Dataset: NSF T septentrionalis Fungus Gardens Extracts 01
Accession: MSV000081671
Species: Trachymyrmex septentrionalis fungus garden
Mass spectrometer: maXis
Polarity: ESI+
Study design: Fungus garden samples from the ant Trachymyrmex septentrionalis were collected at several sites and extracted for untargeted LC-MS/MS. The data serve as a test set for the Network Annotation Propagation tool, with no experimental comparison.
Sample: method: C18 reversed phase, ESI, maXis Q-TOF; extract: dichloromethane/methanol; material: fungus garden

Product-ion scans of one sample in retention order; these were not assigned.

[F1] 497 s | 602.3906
177.1285 <18>, 195.0999 <11>, 203.1113 <10>, 210.1226 <13>, 211.1346 <23>, 212.1337 <23>, 225.0938 <11>, 239.1426 <47>, 240.1585 <13>, 248.1430 <10>, 303.1785 <12>, 309.2869 <11>, 331.1424 <11>, 413.2177 <100>, 414.2151 <18>, 431.2275 <44>, 585.3630 <84>, 586.3655 <41>

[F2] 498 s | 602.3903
188.1140 <7>, 211.1344 <26>, 229.1434 <16>, 237.1281 <7>, 239.1431 <71>, 240.1484 <10>, 309.2765 <13>, 344.2071 <7>, 357.1822 <20>, 413.2161 <88>, 414.2214 <11>, 431.2302 <8>, 435.2099 <7>, 435.2274 <7>, 499.1528 <11>, 585.3611 <100>, 586.3655 <33>, 587.3565 <13>

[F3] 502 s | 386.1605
167.9924 <9>, 260.0201 <100>, 261.0184 <7>, 262.0152 <8>, 386.1586 <73>

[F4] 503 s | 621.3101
239.0382 <1>, 271.2725 <2>, 283.1068 <1>, 353.1884 <1>, 371.2999 <1>, 376.1957 <1>, 405.2325 <1>, 433.1528 <15>, 434.1588 <4>, 495.2773 <1>, 539.9996 <1>, 561.0630 <1>, 565.2543 <14>, 566.2511 <5>, 567.2512 <1>, 619.3640 <1>, 619.5455 <1>, 621.3094 <100>

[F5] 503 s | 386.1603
166.9841 <7>, 167.9959 <7>, 186.1259 <7>, 197.1691 <6>, 199.1475 <11>, 242.0611 <5>, 250.0437 <5>, 251.1626 <5>, 255.1774 <5>, 260.0204 <100>, 261.0169 <19>, 301.2185 <5>, 302.2630 <7>, 304.2069 <5>, 307.3102 <7>, 384.3172 <5>, 384.3661 <10>, 386.1652 <84>

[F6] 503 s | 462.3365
175.1079 <12>, 175.1492 <12>, 181.9968 <11>, 191.1427 <100>, 215.1474 <18>, 225.0453 <19>, 239.1436 <95>, 240.1448 <19>, 243.1040 <10>, 247.2032 <33>, 282.0272 <10>, 295.2061 <70>, 297.2181 <10>, 299.0411 <33>, 308.1159 <12>, 311.2014 <37>, 367.2614 <11>, 460.3576 <10>

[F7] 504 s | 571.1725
202.1405 <3>, 223.1461 <3>, 263.1754 <4>, 286.1821 <3>, 326.2204 <3>, 368.3543 <15>, 369.3466 <8>, 377.0421 <5>, 378.0461 <7>, 399.0226 <28>, 400.0320 <6>, 404.1838 <30>, 404.3271 <3>, 406.1787 <6>, 432.1492 <3>, 569.2672 <3>, 569.3932 <4>, 571.1716 <100>

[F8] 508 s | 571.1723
244.0120 <6>, 245.0099 <2>, 295.1961 <1>, 313.2056 <3>, 317.2471 <3>, 331.2168 <5>, 333.2507 <2>, 349.2317 <2>, 377.0457 <13>, 378.0468 <4>, 399.0259 <33>, 400.0290 <10>, 401.0230 <4>, 404.1868 <37>, 405.1874 <10>, 406.1954 <2>, 569.5328 <18>, 571.1740 <100>

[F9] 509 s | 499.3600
198.0454 <2>, 208.1463 <2>, 223.0937 <2>, 234.1146 <2>, 246.1118 <2>, 247.2038 <6>, 252.1436 <2>, 267.2054 <2>, 283.2694 <2>, 331.2787 <2>, 335.2186 <9>, 341.1784 <2>, 343.1949 <2>, 344.2108 <2>, 387.2277 <3>, 435.3127 <2>, 497.2679 <2>, 499.3615 <100>

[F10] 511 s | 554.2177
225.0905 <5>, 239.1431 <100>, 240.1464 <18>, 299.0627 <4>, 316.0808 <4>, 355.0699 <6>, 356.1129 <5>, 498.1532 <7>, 554.2156 <13>

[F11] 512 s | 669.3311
181.0258 <13>, 245.0943 <7>, 283.1100 <8>, 301.1594 <18>, 310.3085 <7>, 313.1220 <9>, 369.1821 <93>, 370.1844 <10>, 557.2045 <35>, 558.2169 <13>, 613.2687 <100>, 614.2700 <39>, 615.2741 <6>, 669.3346 <42>

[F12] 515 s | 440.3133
200.1113 <20>, 204.1395 <33>, 226.1605 <21>, 256.1705 <36>, 260.1497 <18>, 271.1943 <100>, 272.0523 <22>, 272.1944 <62>, 273.2002 <26>, 374.1456 <19>, 381.1125 <26>, 382.1128 <59>, 383.1037 <21>, 384.1045 <18>, 437.1754 <20>, 437.4011 <36>, 438.1723 <80>, 440.3129 <84>

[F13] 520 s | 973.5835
211.1328 <94>, 229.1434 <87>, 230.1504 <14>, 311.2245 <13>, 321.1711 <12>, 329.2327 <44>, 339.1815 <36>, 357.1903 <27>, 439.2683 <77>, 440.2708 <12>, 457.2781 <100>, 458.2838 <25>, 567.3156 <15>, 585.3262 <20>, 667.4025 <22>, 668.4074 <12>, 685.4114 <26>, 686.4234 <14>

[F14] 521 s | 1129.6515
173.0794 <15>, 211.1336 <46>, 229.1424 <32>, 255.1581 <21>, 339.1777 <29>, 357.1888 <36>, 401.2198 <30>, 439.2668 <46>, 445.2440 <39>, 446.2477 <15>, 457.2813 <51>, 458.2864 <18>, 483.2945 <23>, 629.3543 <43>, 673.3764 <33>, 1075.5862 <21>, 1076.5702 <20>, 1129.6548 <100>

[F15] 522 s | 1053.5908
211.1315 <44>, 229.1402 <45>, 270.0951 <12>, 311.2245 <10>, 339.1794 <10>, 347.2402 <16>, 357.1919 <20>, 439.2651 <26>, 457.2821 <29>, 458.2765 <9>, 469.2653 <8>, 479.2206 <25>, 667.4108 <8>, 707.3575 <20>, 708.3618 <11>, 935.5288 <100>, 936.5374 <58>, 937.5405 <13>

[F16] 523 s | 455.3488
183.1371 <10>, 199.9724 <10>, 211.1238 <10>, 223.1571 <13>, 233.1937 <8>, 239.1700 <8>, 245.2233 <8>, 250.1566 <8>, 263.2298 <9>, 309.1281 <12>, 401.2327 <9>, 432.0777 <9>, 437.3398 <49>, 437.3927 <8>, 438.3309 <20>, 453.3212 <12>, 453.4187 <8>, 455.3477 <100>

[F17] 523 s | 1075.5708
216.0777 <2>, 359.0269 <3>, 455.2390 <2>, 456.3589 <3>, 457.2944 <3>, 479.2148 <3>, 480.2293 <3>, 492.3231 <2>, 539.5045 <3>, 572.1885 <2>, 660.3289 <3>, 687.4317 <2>, 861.5180 <2>, 935.5291 <9>, 936.5296 <7>, 1012.3960 <2>, 1073.6389 <3>, 1075.5697 <100>

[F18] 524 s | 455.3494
194.1142 <5>, 196.1226 <9>, 209.0712 <5>, 211.1313 <6>, 220.1734 <5>, 230.1488 <6>, 260.0864 <7>, 279.1647 <5>, 318.2345 <6>, 321.2224 <7>, 328.1068 <9>, 336.3283 <5>, 365.7241 <6>, 372.2196 <6>, 374.3063 <6>, 385.3386 <8>, 437.3400 <15>, 455.3510 <100>

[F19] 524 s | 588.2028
167.9954 <26>, 174.1484 <19>, 223.1153 <16>, 251.0492 <19>, 277.0635 <39>, 293.1392 <17>, 326.1628 <16>, 402.1885 <19>, 403.2031 <100>, 404.2070 <64>, 445.2816 <17>, 466.1418 <44>, 467.1306 <15>, 475.2693 <18>, 570.2116 <29>, 573.2589 <20>, 585.3621 <44>, 585.8509 <14>

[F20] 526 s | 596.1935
191.1451 <43>, 192.1533 <8>, 239.1397 <8>, 269.1480 <18>, 297.2801 <8>, 298.3112 <26>, 311.2875 <15>, 337.2123 <8>, 383.2187 <34>, 446.0934 <44>, 447.0943 <18>, 448.0985 <8>, 540.1350 <23>, 541.1349 <12>, 542.1257 <7>, 550.4332 <7>, 582.3439 <8>, 596.1982 <100>

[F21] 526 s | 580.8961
173.1325 <5>, 186.0635 <5>, 188.1044 <5>, 196.1456 <5>, 278.1803 <10>, 284.3161 <6>, 297.0638 <5>, 311.2966 <100>, 312.3008 <34>, 313.0822 <8>, 327.0944 <5>, 328.1096 <5>, 368.3564 <19>, 381.2657 <5>, 385.0809 <5>, 421.2395 <8>, 522.3987 <10>, 565.3040 <7>

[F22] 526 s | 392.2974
163.1845 <17>, 181.1043 <100>, 182.0087 <13>, 183.1102 <22>, 195.1186 <65>, 196.1281 <16>, 221.1399 <16>, 228.0609 <21>, 235.1444 <13>, 236.1623 <20>, 269.1287 <18>, 275.1772 <25>, 293.1891 <91>, 294.1944 <48>, 307.1326 <16>, 314.1625 <21>, 364.9582 <14>, 392.2965 <37>

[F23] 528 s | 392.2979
191.0899 <7>, 193.1237 <4>, 195.1204 <100>, 195.1547 <7>, 196.1195 <14>, 197.1141 <8>, 235.1864 <4>, 249.1631 <5>, 275.1871 <6>, 293.2016 <24>, 313.1642 <5>

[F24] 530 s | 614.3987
191.1455 <31>, 192.1457 <5>, 239.1440 <100>, 240.1457 <16>, 295.2070 <49>, 296.2129 <13>, 343.2048 <39>, 344.2070 <12>, 385.2065 <5>, 399.2652 <63>, 400.2695 <14>, 401.2737 <4>, 447.2654 <18>, 448.1428 <19>, 449.1565 <12>, 449.2420 <5>, 463.2537 <7>, 464.2687 <5>

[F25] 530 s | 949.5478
179.0681 <2>, 240.0625 <1>, 300.2906 <2>, 305.1464 <1>, 311.2976 <2>, 361.3092 <6>, 405.1931 <2>, 411.2533 <2>, 424.7850 <2>, 444.2060 <2>, 533.2701 <3>, 623.2028 <1>, 790.4681 <2>, 809.5786 <2>, 869.5423 <2>, 931.6475 <1>, 947.5795 <2>, 949.5477 <100>

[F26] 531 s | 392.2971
168.0057 <12>, 181.0689 <17>, 189.0143 <13>, 195.1210 <47>, 196.1688 <17>, 197.1212 <12>, 198.1740 <13>, 209.1391 <100>, 215.0967 <13>, 265.1981 <29>, 276.1942 <11>, 287.3185 <12>, 292.2089 <15>, 293.1909 <80>, 298.0516 <11>, 341.3183 <12>, 375.2724 <11>, 392.3027 <11>

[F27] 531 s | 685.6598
217.1569 <12>, 224.0816 <13>, 242.2461 <45>, 281.2636 <13>, 297.1479 <12>, 313.1639 <13>, 324.3255 <76>, 325.3270 <48>, 360.3324 <20>, 362.3432 <100>, 363.3387 <47>, 364.3492 <14>, 407.2270 <16>, 508.3666 <14>, 567.3463 <20>, 591.5662 <13>, 682.8931 <15>, 683.4957 <13>

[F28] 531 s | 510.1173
176.1403 <23>, 193.1528 <9>, 246.0435 <9>, 261.0519 <21>, 275.1221 <9>, 308.2403 <12>, 310.1473 <14>, 311.1458 <18>, 311.1774 <12>, 311.2964 <13>, 312.3007 <9>, 343.1277 <100>, 344.1270 <23>, 347.2427 <10>, 378.0451 <9>, 391.2108 <9>, 392.2058 <16>, 408.1933 <9>

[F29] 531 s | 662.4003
194.1551 <12>, 233.1507 <11>, 239.1429 <100>, 240.1442 <22>, 309.1782 <11>, 343.2049 <32>, 389.2596 <12>, 398.1931 <11>, 447.2732 <65>, 448.2719 <17>, 449.2716 <12>, 492.1351 <13>, 505.3262 <17>, 659.2866 <34>, 659.4009 <11>, 660.2963 <24>, 660.3438 <16>, 660.4461 <11>

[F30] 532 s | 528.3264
179.0798 <15>, 183.1222 <17>, 209.1341 <94>, 210.1384 <20>, 215.0548 <14>, 235.1110 <15>, 251.1429 <53>, 252.1439 <19>, 277.1565 <16>, 329.1933 <28>, 355.2014 <16>, 362.0651 <100>, 363.0654 <21>, 405.2189 <20>, 433.2495 <36>, 446.2196 <20>, 447.2054 <17>, 526.3818 <31>

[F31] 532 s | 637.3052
208.0166 <2>, 311.3004 <2>, 352.1704 <2>, 391.1923 <2>, 393.0907 <2>, 431.1478 <2>, 449.1450 <12>, 450.1529 <5>, 451.1536 <2>, 469.1169 <2>, 473.2629 <9>, 517.3322 <1>, 577.3731 <3>, 581.2441 <19>, 582.2579 <4>, 635.3633 <2>, 635.4492 <2>, 637.3058 <100>

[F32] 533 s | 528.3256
165.0705 <6>, 185.0829 <14>, 194.1111 <6>, 209.1334 <100>, 210.1379 <32>, 211.0586 <11>, 211.1468 <6>, 223.1186 <6>, 251.1432 <53>, 252.1480 <16>, 277.1589 <13>, 329.1882 <11>, 340.1988 <6>, 355.2099 <8>, 362.0687 <28>, 363.0741 <9>, 405.2177 <15>, 446.2160 <10>

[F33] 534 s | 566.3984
191.1435 <100>, 192.1470 <12>, 225.1247 <6>, 239.1428 <82>, 240.1452 <14>, 265.1551 <5>, 295.2074 <13>, 343.1990 <7>, 351.2696 <37>, 353.2137 <5>, 380.1703 <6>, 396.0587 <5>, 399.2672 <67>, 400.2672 <17>, 403.2515 <5>, 413.2591 <6>, 415.2803 <5>, 522.2258 <6>

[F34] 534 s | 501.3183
175.1161 <2>, 177.0925 <13>, 191.1091 <6>, 196.0927 <3>, 213.1163 <3>, 231.1719 <4>, 232.0400 <2>, 250.2009 <3>, 251.0520 <5>, 261.1263 <2>, 279.1773 <3>, 370.3099 <3>, 373.3055 <16>, 377.1846 <3>, 410.3014 <2>, 452.3119 <3>, 499.3972 <3>, 501.3167 <100>

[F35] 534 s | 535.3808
191.1822 <22>, 203.1081 <20>, 243.1749 <27>, 245.1927 <50>, 255.1785 <21>, 257.1904 <26>, 367.2293 <100>, 379.2291 <40>, 380.2310 <32>, 381.2478 <56>, 393.2469 <32>, 394.2495 <20>, 397.2337 <23>, 399.2583 <93>, 411.2625 <38>, 412.2621 <29>, 475.3046 <36>, 533.2777 <45>

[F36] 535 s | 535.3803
177.0913 <33>, 181.0839 <13>, 191.1051 <19>, 204.0855 <20>, 243.1810 <30>, 245.1912 <66>, 247.1913 <11>, 330.2535 <10>, 349.2142 <15>, 367.2295 <100>, 368.2290 <24>, 379.2285 <27>, 381.2430 <31>, 382.2508 <15>, 393.2491 <14>, 399.2548 <69>, 411.2575 <35>, 533.2857 <15>

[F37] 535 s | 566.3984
176.1163 <8>, 191.1420 <100>, 192.1467 <22>, 202.1280 <7>, 210.0758 <7>, 219.0851 <7>, 239.1414 <49>, 241.1983 <8>, 258.1354 <7>, 295.2086 <22>, 330.2067 <8>, 351.2641 <12>, 352.2688 <7>, 399.2691 <99>, 400.2689 <22>, 401.2784 <6>, 450.1477 <6>, 462.1523 <8>

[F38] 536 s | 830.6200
311.2947 <100>, 312.2962 <13>, 813.5078 <6>

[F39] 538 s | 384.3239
174.1286 <17>, 174.1574 <16>, 197.1468 <16>, 206.0628 <23>, 217.1790 <15>, 218.1838 <16>, 221.0907 <19>, 231.1687 <18>, 241.0831 <14>, 245.2311 <17>, 260.0229 <27>, 266.1746 <22>, 269.2220 <21>, 304.2600 <100>, 311.2304 <15>, 355.1774 <16>, 364.3536 <17>, 384.3276 <66>

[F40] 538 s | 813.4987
185.0837 <13>, 186.0854 <12>, 211.1321 <34>, 229.1376 <34>, 230.1516 <16>, 311.2864 <15>, 339.1781 <11>, 357.1955 <15>, 361.3138 <46>, 362.3116 <18>, 413.2159 <41>, 457.2852 <30>, 458.2868 <11>, 460.4152 <17>, 641.3518 <79>, 642.3585 <22>, 659.3647 <11>, 813.5048 <100>

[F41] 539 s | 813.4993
184.0757 <12>, 211.1322 <24>, 229.1419 <44>, 312.1928 <12>, 329.2394 <7>, 340.1795 <11>, 361.3086 <35>, 413.2133 <29>, 414.2137 <10>, 439.2636 <8>, 457.2836 <21>, 459.2436 <7>, 641.3533 <52>, 642.3593 <24>, 643.3464 <13>, 659.3644 <12>, 810.5052 <15>, 813.4929 <100>

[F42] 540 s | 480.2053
183.1206 <4>, 207.1206 <5>, 225.1303 <17>, 226.1338 <6>, 295.2100 <100>, 296.2149 <20>, 313.2195 <23>, 314.2233 <5>, 398.2156 <30>, 399.2184 <9>

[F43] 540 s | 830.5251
211.1337 <9>, 229.1444 <9>, 311.2955 <6>, 357.1909 <8>, 358.1932 <6>, 413.2177 <17>, 439.2753 <7>, 457.2827 <6>, 641.3519 <78>, 642.3566 <30>, 643.3696 <9>, 659.3636 <27>, 660.3650 <9>, 813.4985 <100>, 814.4995 <51>, 815.5030 <16>, 816.5197 <5>, 828.4319 <5>

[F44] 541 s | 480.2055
173.1343 <6>, 203.1057 <4>, 206.1599 <5>, 207.1223 <6>, 209.1381 <5>, 225.1314 <23>, 239.1433 <8>, 257.1562 <6>, 261.2187 <7>, 273.1022 <4>, 295.2079 <100>, 296.2124 <29>, 313.2211 <25>, 314.2211 <9>, 315.2306 <4>, 398.2150 <54>, 399.2178 <15>

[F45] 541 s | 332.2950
214.8769 <6>, 224.1288 <11>, 275.2337 <7>, 285.2205 <8>, 287.1429 <5>, 292.2914 <6>, 310.9868 <3>, 330.3112 <7>, 332.2931 <100>

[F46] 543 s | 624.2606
228.0690 <31>, 229.1353 <21>, 244.0457 <93>, 255.1484 <21>, 262.0567 <84>, 263.0597 <100>, 264.0549 <34>, 290.1530 <21>, 294.1365 <28>, 308.1433 <23>, 380.2320 <22>, 391.2029 <21>, 458.2188 <22>, 524.3121 <24>, 524.3646 <30>, 621.3993 <28>, 622.0296 <45>, 622.3748 <31>

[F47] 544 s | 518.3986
191.1411 <28>, 239.1426 <17>, 247.2059 <60>, 248.2087 <13>, 251.0474 <24>, 252.0504 <4>, 277.2177 <6>, 295.2049 <100>, 296.2091 <13>, 297.1868 <7>, 311.2920 <6>, 377.0900 <4>, 377.1903 <12>, 466.3342 <6>, 503.3251 <7>

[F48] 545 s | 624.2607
185.0994 <23>, 228.0714 <29>, 244.0471 <24>, 262.0565 <48>, 266.1369 <28>, 284.1489 <30>, 288.1303 <24>, 295.1317 <32>, 299.0584 <52>, 308.1509 <48>, 339.9929 <24>, 355.0931 <23>, 438.2841 <32>, 539.9926 <31>, 621.3013 <24>, 621.3676 <66>, 622.0247 <100>, 622.3967 <25>

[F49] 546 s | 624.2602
223.0652 <88>, 241.0477 <23>, 244.0440 <39>, 262.0564 <83>, 266.1361 <77>, 267.0014 <32>, 285.0120 <49>, 293.1928 <23>, 299.0616 <100>, 303.0146 <33>, 338.3505 <33>, 355.0676 <88>, 359.0261 <56>, 372.1300 <26>, 457.2346 <30>, 469.3087 <89>, 622.0339 <40>, 622.3719 <25>

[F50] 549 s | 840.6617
256.2619 <15>, 338.3412 <100>, 339.3456 <22>

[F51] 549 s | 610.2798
239.1397 <4>, 281.1511 <5>, 295.2051 <100>, 296.2089 <23>, 316.0831 <4>, 356.1176 <11>, 443.2982 <4>, 554.2158 <13>, 555.2153 <4>, 610.2779 <33>

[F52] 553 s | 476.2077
168.0903 <12>, 197.0971 <40>, 239.1448 <48>, 253.1626 <15>, 260.0319 <11>, 262.0158 <12>, 287.0458 <11>, 309.2200 <12>, 316.0856 <53>, 317.0785 <14>, 364.0823 <38>, 364.3607 <62>, 366.0846 <17>, 420.1459 <100>, 421.1470 <26>, 422.1411 <14>, 474.4117 <14>, 476.2069 <61>

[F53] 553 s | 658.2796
237.1266 <20>, 295.2056 <100>, 296.2087 <32>, 323.2510 <10>, 326.2476 <16>, 364.0826 <20>, 404.1130 <39>, 413.2442 <16>, 452.1875 <15>, 453.2016 <18>, 483.3589 <10>, 488.2834 <13>, 491.2961 <25>, 554.2061 <12>, 568.4493 <19>, 577.4526 <12>, 603.2210 <11>, 658.2787 <69>

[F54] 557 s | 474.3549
170.0603 <3>, 185.1390 <4>, 202.0340 <3>, 202.0654 <3>, 223.1173 <3>, 237.1257 <4>, 239.1116 <3>, 250.1054 <6>, 265.2575 <3>, 293.2185 <4>, 309.2187 <3>, 361.3112 <4>, 362.2304 <60>, 363.2349 <13>, 364.0770 <3>, 373.3617 <3>, 375.3268 <5>, 474.3543 <100>

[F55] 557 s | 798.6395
364.3565 <100>, 365.3605 <27>, 366.3686 <5>, 413.2663 <29>

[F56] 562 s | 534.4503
177.0914 <13>, 178.0939 <7>, 191.1096 <23>, 203.1088 <6>, 205.1206 <7>, 217.1290 <12>, 219.1380 <6>, 220.1406 <7>, 296.2098 <6>, 301.2174 <7>, 329.2482 <6>, 343.3018 <11>, 353.2834 <6>, 354.2839 <7>, 371.2943 <100>, 372.2950 <15>, 499.3538 <9>, 519.3799 <11>

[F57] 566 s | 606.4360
189.1283 <5>, 217.1195 <5>, 217.1584 <5>, 235.1361 <5>, 258.1486 <13>, 276.1604 <11>, 281.1524 <6>, 295.2056 <100>, 322.1656 <14>, 336.1794 <12>, 356.1149 <10>, 434.2879 <8>, 443.2950 <7>, 554.2131 <7>

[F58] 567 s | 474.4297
223.1190 <6>, 241.1743 <5>, 268.0756 <7>, 280.2549 <5>, 310.2595 <6>, 334.2343 <4>, 346.3030 <6>, 347.2912 <7>, 357.1751 <4>, 362.2317 <6>, 373.2704 <4>, 375.3237 <100>, 376.3275 <25>, 377.3416 <4>, 416.2524 <19>, 417.2555 <4>, 471.4667 <6>, 472.3281 <30>

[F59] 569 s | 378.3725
197.1683 <7>, 198.1842 <7>, 199.9663 <8>, 211.0597 <5>, 237.0300 <5>, 238.2191 <11>, 246.1314 <6>, 265.1979 <7>, 279.2648 <15>, 282.2768 <10>, 284.7689 <6>, 296.2939 <29>, 297.2906 <8>, 320.1512 <5>, 323.3063 <5>, 363.1990 <6>, 365.1176 <6>, 378.3695 <100>

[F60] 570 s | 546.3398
185.0830 <13>, 191.1428 <63>, 192.1440 <10>, 206.1008 <100>, 207.0073 <17>, 208.0074 <12>, 222.1862 <11>, 228.1029 <24>, 314.1544 <14>, 352.1454 <11>, 371.2044 <27>, 377.1836 <20>, 461.1794 <12>, 495.3747 <11>, 526.3903 <11>, 544.3797 <12>, 544.4223 <15>, 546.3349 <17>

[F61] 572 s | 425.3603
191.1449 <12>, 258.1254 <2>, 260.0197 <17>, 261.0283 <2>, 267.2120 <4>, 299.1685 <7>, 314.1877 <12>, 315.1608 <2>, 315.1880 <3>, 316.0807 <50>, 336.1109 <2>, 343.1788 <2>, 345.1974 <3>, 355.2266 <4>, 357.1483 <3>, 370.2476 <6>, 372.1450 <19>, 425.3584 <100>

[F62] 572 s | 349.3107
266.1850 <8>, 270.2783 <100>, 349.3108 <33>

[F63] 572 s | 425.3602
173.1331 <3>, 189.1247 <3>, 191.1462 <23>, 202.1219 <4>, 205.0381 <4>, 205.1934 <5>, 213.2068 <4>, 215.1830 <5>, 218.0046 <4>, 243.1612 <3>, 259.0318 <3>, 260.0205 <15>, 262.1283 <5>, 316.0826 <33>, 323.0247 <4>, 372.1433 <19>, 423.2241 <4>, 425.3590 <100>

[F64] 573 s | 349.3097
217.1575 <5>, 231.0526 <5>, 266.1922 <6>, 270.2807 <100>, 279.2789 <4>, 291.0773 <6>, 304.2616 <4>, 349.3117 <20>

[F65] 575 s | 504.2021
191.1415 <11>, 251.0473 <100>, 252.0519 <10>, 281.1492 <4>, 314.0677 <5>, 377.1862 <9>, 378.1876 <4>, 448.1517 <5>, 504.2006 <13>

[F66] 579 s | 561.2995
210.1845 <5>, 233.1525 <9>, 247.2060 <43>, 251.0482 <26>, 261.2196 <9>, 267.2144 <5>, 282.2836 <7>, 295.2103 <100>, 296.2147 <16>, 297.2014 <7>, 310.3102 <5>, 312.2386 <8>, 360.3246 <10>, 377.1849 <15>, 378.1935 <6>, 394.3138 <64>, 395.3159 <18>, 503.3189 <7>

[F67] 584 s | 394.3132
167.9904 <7>, 195.1724 <4>, 199.9636 <6>, 233.2269 <6>, 238.2220 <6>, 268.2993 <6>, 275.2805 <7>, 292.3022 <6>, 293.2857 <9>, 310.3088 <16>, 311.3139 <14>, 392.2048 <4>, 392.3882 <100>

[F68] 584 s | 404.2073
167.9700 <4>, 167.9939 <48>, 168.9927 <14>, 169.9922 <5>, 179.0382 <4>, 192.0436 <4>, 204.0478 <3>, 218.0122 <3>, 230.0980 <4>, 284.2948 <30>, 328.2247 <3>, 358.2432 <3>, 360.3255 <3>, 366.3812 <6>, 378.3492 <4>, 386.2548 <6>, 402.3708 <3>, 404.2056 <100>

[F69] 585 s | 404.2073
167.9918 <97>, 168.0157 <20>, 168.9933 <15>, 183.1727 <12>, 205.1969 <19>, 210.0203 <11>, 218.0480 <11>, 221.0874 <11>, 245.1872 <13>, 284.2885 <21>, 288.2718 <11>, 321.0449 <11>, 332.1021 <11>, 342.2143 <13>, 342.2358 <11>, 344.2420 <11>, 369.2299 <11>, 404.2021 <100>

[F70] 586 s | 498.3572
226.0837 <6>, 227.0907 <6>, 240.1018 <15>, 248.1199 <5>, 252.1044 <16>, 285.1389 <7>, 406.3144 <10>, 407.3265 <5>, 434.3038 <100>, 435.3086 <24>, 437.3206 <4>, 467.3333 <7>, 480.3496 <15>, 498.3570 <20>

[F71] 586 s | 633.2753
190.0263 <5>, 191.0297 <7>, 197.0807 <7>, 223.0580 <5>, 234.1849 <30>, 235.1957 <6>, 241.0746 <13>, 245.1115 <19>, 246.1111 <7>, 273.1053 <100>, 274.1088 <24>, 275.1049 <8>, 459.2035 <5>, 479.3162 <5>, 490.3135 <5>, 521.3121 <12>, 522.3116 <7>, 523.3317 <10>

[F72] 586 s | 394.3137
199.9622 <5>, 226.1248 <6>, 268.3010 <4>, 275.2746 <9>, 293.2856 <6>, 309.2956 <5>, 310.3080 <21>, 311.3109 <5>, 392.3889 <100>

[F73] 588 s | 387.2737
165.9735 <11>, 182.0938 <14>, 197.0937 <12>, 201.9625 <100>, 202.9678 <44>, 203.9561 <27>, 205.1270 <16>, 211.1664 <15>, 225.0455 <14>, 271.1465 <14>, 276.1221 <10>, 301.0138 <14>, 304.1841 <18>, 305.1789 <11>, 306.2199 <11>, 341.2068 <16>, 385.3494 <10>, 387.2729 <10>

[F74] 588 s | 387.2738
167.9734 <8>, 167.9903 <8>, 168.9794 <11>, 169.9856 <8>, 170.0424 <9>, 187.0773 <10>, 191.1658 <7>, 200.9655 <8>, 201.9612 <100>, 202.9682 <59>, 203.9549 <16>, 204.2406 <8>, 231.9397 <16>, 282.2738 <12>, 285.1788 <10>, 304.1726 <15>, 304.2657 <7>, 306.1843 <9>
